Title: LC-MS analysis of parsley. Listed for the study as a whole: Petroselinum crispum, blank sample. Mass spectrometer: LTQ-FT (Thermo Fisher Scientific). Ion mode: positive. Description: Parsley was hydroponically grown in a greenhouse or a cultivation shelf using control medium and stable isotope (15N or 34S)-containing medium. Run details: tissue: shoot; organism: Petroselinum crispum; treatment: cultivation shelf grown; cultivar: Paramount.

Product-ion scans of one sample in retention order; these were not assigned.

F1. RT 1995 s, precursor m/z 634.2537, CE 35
Intense, >30%: 587.8255
Moderate, 10-30%: 616.3458,501.9591
Faint, <10%: 588.5456,471.2648,567.8870,546.7526,553.1206,615.5480,598.2241,455.0669,457.2849,607.7093,512.8485,496.1975

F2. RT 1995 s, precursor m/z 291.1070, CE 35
Intense, >30%: 273.1262,231.0100,272.0642,126.9700
Moderate, 10-30%: 245.1375,125.9766,169.1111,167.9693,83.9410,247.1504
Faint, <10%: 204.1049,263.1837,189.0372,216.8913,212.9583,189.9456,187.1840,244.1976,261.0933,285.0534,274.1520,84.9113,248.8114,219.1882,260.2381,210.9884,203.2312,248.1472

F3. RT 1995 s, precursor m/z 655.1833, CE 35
Intense, >30%: 567.1344,637.3967
Moderate, 10-30%: 525.1759,635.9734,363.2886,588.8904,646.0615,595.2829,438.8967,492.8587
Faint, <10%: 429.4918,577.7529,440.3824,619.3912,569.0239,447.2648,609.1294,205.0787,329.2177,443.4659,546.1911,610.3502,593.4014,574.2986,615.0395,428.3558,331.1470,478.5470

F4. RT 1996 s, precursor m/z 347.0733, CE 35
Intense, >30%: 329.1330,303.1639,328.1985
Moderate, 10-30%: 185.1635,317.1056,236.1733,311.1300,301.0633,184.0486
Faint, <10%: 287.0260,310.2746,337.2836,209.0234,258.0962,257.1336,319.1591,259.2343,324.1793,300.1958,270.1890,338.7462,228.0413,301.6955,298.2905,304.3229

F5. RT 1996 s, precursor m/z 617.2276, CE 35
Intense, >30%: 470.2686,599.3441,540.3167,518.2252,401.2751,530.8829,598.3437,532.4752,600.5374,441.1907,300.1661,462.9080,454.2067,204.8958,400.4797,573.2299,327.3417,455.2512,288.2551
Moderate, 10-30%: 542.3605,436.0090,440.4342,464.4902,525.9631,279.0965,583.9208,335.0950,387.0778

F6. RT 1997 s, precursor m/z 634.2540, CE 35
Intense, >30%: 587.6501,588.3652,568.2218,615.4243
Moderate, 10-30%: 616.3646,599.9039,569.2707,501.9952,576.9256,418.9653
Faint, <10%: 453.2617,481.6659,604.9933,385.1736,546.3791,614.7037,528.4022,467.2734,311.3245,504.6060,559.5464,601.8845,473.4078,413.9579,375.0905,354.1881,468.1539,423.2244

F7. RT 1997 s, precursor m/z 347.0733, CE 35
Intense, >30%: 329.1942,303.1907,328.2540
Moderate, 10-30%: 236.1141,317.2423,311.2498,287.2821,185.1540,301.2184
Faint, <10%: 258.1121,167.2056,261.2481,257.2742,286.3569,244.1815,173.0386,166.0704,308.1789,229.2481,288.7517,295.3612,284.1444,176.1328,201.1913

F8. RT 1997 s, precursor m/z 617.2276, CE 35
Intense, >30%: 600.4788,599.7401,501.1662,421.2944,437.3656,493.1640,452.3028,419.1276,595.9086,486.1350,518.3817,536.8184,463.7045,352.2026,422.0928,401.7885,602.4929,438.4313,456.2320
Moderate, 10-30%: 487.1865,471.1753,603.3018,589.4903,455.3526,552.7493,485.3005,555.5413,467.3948

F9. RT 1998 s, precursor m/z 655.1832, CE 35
Intense, >30%: 567.3066,637.3350,600.9954,619.3070,205.0904,636.2781
Moderate, 10-30%: 492.2773,610.1336,493.0402,611.3159,347.2917,363.0882,604.9229,428.3923,522.4304,629.4138,429.2924,643.9343,646.9508,439.1863,405.4813,187.8623,638.4567,630.3192,525.4064,474.3726,379.1295
Faint, <10%: 565.0823

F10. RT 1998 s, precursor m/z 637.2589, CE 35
Intense, >30%: 205.0518,188.0861
Moderate, 10-30%: 564.7186
Faint, <10%: 474.2238,618.2839

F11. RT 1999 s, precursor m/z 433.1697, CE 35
Intense, >30%: 235.0230,145.0216,217.0595,415.1607,414.1311,270.2191,271.1618,327.1335,162.9932
Moderate, 10-30%: 185.1011,294.8570,167.1589,306.2545,301.1592,389.2357,251.8123,138.8998,328.0909,396.4628,328.9909,397.2625,423.4668,307.2052,425.1668,244.9616,324.9430,175.2045
Faint, <10%: 387.2365

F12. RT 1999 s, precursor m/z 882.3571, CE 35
Intense, >30%: 793.8433,416.0598,753.4194,758.9413,861.2318,703.1453,846.4114,860.0829,744.0396,413.0925,660.5166,400.3438,557.2427,824.6218
Moderate, 10-30%: 745.2184,803.8937,394.0521,683.4789,706.5135,558.2407,837.6127,863.7015,851.8293,811.5663,817.7899,594.3016,720.3237,529.9981

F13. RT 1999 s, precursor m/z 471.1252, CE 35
Intense, >30%: 426.2715,453.1677,339.1139,452.0654
Moderate, 10-30%: 427.3166,320.7563,309.1702,340.1837,325.1353,177.0259,450.0670,395.4600,424.1010,460.7163,355.0178
Faint, <10%: 440.4298,159.0975,349.2228,297.2579,255.1637,461.3498,361.8806,205.0188,291.1957,254.0970,425.2147,189.2283,405.9274

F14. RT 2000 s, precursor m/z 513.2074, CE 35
Intense, >30%: 205.0731,188.0931
Moderate, 10-30%: 495.1313
Faint, <10%: 146.0150,397.4144,351.1505,496.5959,503.8247,333.1760,349.4070

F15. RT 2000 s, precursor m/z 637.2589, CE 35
Intense, >30%: 205.0031,188.1024
Faint, <10%: 474.3054

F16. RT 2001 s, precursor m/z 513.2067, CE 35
Intense, >30%: 205.1118,188.0856
Moderate, 10-30%: 495.2756
Faint, <10%: 146.0065,477.2349

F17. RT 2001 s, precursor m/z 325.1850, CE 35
Intense, >30%: 268.1399,269.2417
Faint, <10%: 162.9551

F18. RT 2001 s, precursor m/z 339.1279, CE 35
Intense, >30%: 320.9999,230.9283,320.1449
Moderate, 10-30%: 302.8781,177.1421
Faint, <10%: 237.1061,309.2131,311.2444,178.1034,141.1318,330.3203,200.9554,182.0333,322.0080,295.2841,294.2385,249.0213,248.3142,319.1861

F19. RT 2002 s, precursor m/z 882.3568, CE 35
Intense, >30%: 861.2354,697.2785,864.5849,683.2519,767.6333
Moderate, 10-30%: 720.3464,860.4530,564.2832,823.7448,310.1479,432.5047,838.5908,698.2990,679.5170,518.2411,507.1200,476.1634,313.3846,585.1846,421.2515,845.4677
Faint, <10%: 288.9634,558.2305,473.3198,573.3512,459.0975

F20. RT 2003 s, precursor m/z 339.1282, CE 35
Intense, >30%: 321.0057,231.0107,320.3496
Moderate, 10-30%: 303.0178,177.0316
Faint, <10%: 201.1164,249.0639,285.0139,311.1925,302.1537,297.1566,294.0880,159.0591

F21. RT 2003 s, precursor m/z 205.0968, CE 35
Intense, >30%: 188.0051

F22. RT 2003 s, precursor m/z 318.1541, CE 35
Intense, >30%: 156.1041,265.1679,204.9824,301.0646
Moderate, 10-30%: 247.0916,300.2840,228.9291
Faint, <10%: 187.0701,138.1250

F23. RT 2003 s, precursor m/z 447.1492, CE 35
Intense, >30%: 429.1927,271.2413,428.3031,356.9663,285.1784
Moderate, 10-30%: 318.0328,284.1366,401.3360,317.2615,411.1131,343.2902,299.1702,400.6744,402.3063,339.1326,266.8912,394.0168,329.1728
Faint, <10%: 307.1819,386.9065,383.3661,438.2160,283.2343,301.3583,238.9210,419.7268,296.3629,430.0807

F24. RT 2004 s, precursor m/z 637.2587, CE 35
Intense, >30%: 205.0364,187.9985
Moderate, 10-30%: 206.1532
Faint, <10%: 620.4288,591.5677,564.2925,189.0430

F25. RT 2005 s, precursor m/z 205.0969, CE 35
Intense, >30%: 188.0105

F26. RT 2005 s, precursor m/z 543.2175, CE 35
Intense, >30%: 205.1209,188.1109

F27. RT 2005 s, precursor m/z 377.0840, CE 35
Intense, >30%: 333.1025
Faint, <10%: 358.2485,359.2607

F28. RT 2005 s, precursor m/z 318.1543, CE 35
Intense, >30%: 156.1185,265.0103,301.0565,204.9222
Moderate, 10-30%: 247.0289,300.2234,229.0053
Faint, <10%: 187.0395,137.9896

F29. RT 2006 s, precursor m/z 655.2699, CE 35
Intense, >30%: 205.1124,188.0497
Moderate, 10-30%: 414.9897,397.2266
Faint, <10%: 637.4307,379.0610,636.6022

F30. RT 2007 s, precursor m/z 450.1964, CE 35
Intense, >30%: 217.0615,145.0010,234.9123,300.8608,167.0825,252.8142,432.9578,294.9457,218.1745,235.9751
Moderate, 10-30%: 270.8484,146.0025,301.8943,168.0349,265.0658,432.1775,204.9770,289.1944,433.9416,163.9229,247.1396,415.1601,181.0020,318.1722,251.7712,175.0108
Faint, <10%: 229.0793,186.9692

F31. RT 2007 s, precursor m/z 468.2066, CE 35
Intense, >30%: 450.5512,414.9954,306.0930
Moderate, 10-30%: 368.0661,432.9698,397.1115,206.1319,449.4298,432.3262,288.1599
Faint, <10%: 220.1516,414.1266,249.0074,167.1422,425.1982,379.0932,431.2805,347.1633

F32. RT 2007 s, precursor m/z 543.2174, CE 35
Intense, >30%: 205.0787,187.9596

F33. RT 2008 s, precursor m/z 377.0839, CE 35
Intense, >30%: 333.1226
Moderate, 10-30%: 359.1876,358.1913
Faint, <10%: 244.2129

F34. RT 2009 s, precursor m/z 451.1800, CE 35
Intense, >30%: 167.0354,144.9903,234.9634,217.0509,301.0881,162.8713,432.2568
Moderate, 10-30%: 433.0786,294.9619,265.0957,204.9173,270.8852,168.0685,146.0785,288.1776,258.3222,218.1730,259.2057,318.2433
Faint, <10%: 289.2288,247.1139,235.9552,175.0213,149.9135,415.2777,397.1892,405.1062,248.1477

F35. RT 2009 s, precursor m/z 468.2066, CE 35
Intense, >30%: 414.8324,432.4766,306.2010,397.2094,449.3210
Moderate, 10-30%: 368.1151,433.1203,205.9682,220.1536,167.0409
Faint, <10%: 270.2665,425.2545,431.2235,249.1001,276.9630,160.0556,423.3436,347.2386,177.9205,378.2964,422.2162,335.3299,379.2632

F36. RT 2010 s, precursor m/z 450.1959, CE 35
Intense, >30%: 167.0647,145.0027,235.0816
Moderate, 10-30%: 287.1013,217.1038,300.9811,432.8484,288.1384,295.0381,162.9672,432.1587,270.9760,431.0802
Faint, <10%: 264.9676,252.2019,247.0420,205.0313,252.9290,414.7046,229.0818,270.0672,318.1054,258.2369,187.0534,259.0659,302.1588,397.0519,379.2157

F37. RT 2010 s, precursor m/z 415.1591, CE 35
Intense, >30%: 397.2404,167.0405,396.3248
Moderate, 10-30%: 379.0512,149.0347,276.9130,289.1389,275.2210
Faint, <10%: 387.2501,253.0315,369.2719,353.1434,361.0588,293.1664,166.1830,230.9705,213.0811,247.1372,405.9722,298.3051,126.9753,351.1889

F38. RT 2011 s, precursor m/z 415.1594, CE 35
Intense, >30%: 397.1749,167.1649
Moderate, 10-30%: 379.1245,288.9822,149.0592,277.0362,387.1657,369.2832,212.9209,353.1544
Faint, <10%: 275.0681,231.0659,139.0771,253.1581,189.0289,257.1072,293.0768,361.0256,385.1505,351.3004,252.2497,172.8879,405.6794,259.0660,185.2033

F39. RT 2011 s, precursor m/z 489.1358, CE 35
Intense, >30%: 445.2139
Faint, <10%: 341.1883,471.2901,148.9898

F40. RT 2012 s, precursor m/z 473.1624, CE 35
Intense, >30%: 429.2333
Faint, <10%: 287.1585,387.2829,331.1699

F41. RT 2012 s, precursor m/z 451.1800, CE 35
Intense, >30%: 434.0769
Moderate, 10-30%: 272.0953,167.0383,331.0848
Faint, <10%: 290.1599,416.1341,237.9533,168.0015,442.8977,287.0700,422.3699,289.1655,435.1593,168.9941,406.3014,234.9037

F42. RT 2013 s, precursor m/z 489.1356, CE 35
Intense, >30%: 445.2033
Faint, <10%: 341.2180,471.2052,149.0252,470.2870,403.3529

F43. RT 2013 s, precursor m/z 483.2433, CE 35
Intense, >30%: 303.1694,465.1176
Moderate, 10-30%: 205.0056,188.1356,285.2165,472.4306,321.0498
Faint, <10%: 338.9706,470.2027,319.9909,417.3546,354.0642,445.3144,362.4039,437.2723,436.3829,351.1299,448.0934,441.9071,153.0214

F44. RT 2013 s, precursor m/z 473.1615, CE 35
Intense, >30%: 429.2665
Faint, <10%: 331.1230,287.0810,387.2888,455.2282

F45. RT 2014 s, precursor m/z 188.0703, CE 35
Intense, >30%: 146.0069
Moderate, 10-30%: 144.0992

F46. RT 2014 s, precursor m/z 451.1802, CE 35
Intense, >30%: 434.1952
Moderate, 10-30%: 167.0442,433.2639,272.0360,289.1588,416.3722,301.9145,422.3698
Faint, <10%: 442.3178,287.1600,331.2272,237.9881,253.9624,288.0751,230.0406,398.1779,145.0080,435.2213,389.2336,406.1225,319.0274,290.0551,236.1732,330.1140,378.8905,226.9791,274.1353,169.0077

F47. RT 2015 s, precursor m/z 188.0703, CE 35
Intense, >30%: 145.9959
Moderate, 10-30%: 144.0336

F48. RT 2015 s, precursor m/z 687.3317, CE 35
Intense, >30%: 205.1128,669.4362,671.8561,294.9098,668.7950,303.0135,483.0443,674.5050,675.6038,626.3254,350.9427,333.0255,654.1570
Moderate, 10-30%: 677.1500,285.2582,611.1031,482.3480,321.0671,612.5833,514.6154,670.3719,650.4685,277.2734,656.0457,476.7869,664.9682,629.8644,566.0424

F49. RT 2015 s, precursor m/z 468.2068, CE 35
Intense, >30%: 451.5147,425.1528
Moderate, 10-30%: 397.9521,206.0548,416.2547,368.3926,432.8559,383.1434,306.1543,307.0998
Faint, <10%: 459.7065,335.0533,220.2511,377.1200,371.2733,336.3973,205.1736,352.2880,414.4290,369.3784,299.0223,281.1976,396.8391,304.1261,349.2018,347.1714

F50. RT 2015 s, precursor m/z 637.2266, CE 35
Intense, >30%: 205.1131,188.1333
Faint, <10%: 619.3284,618.2621,504.4297

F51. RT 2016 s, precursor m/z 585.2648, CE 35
Intense, >30%: 205.0905,188.0658
Faint, <10%: 567.4822,566.4282
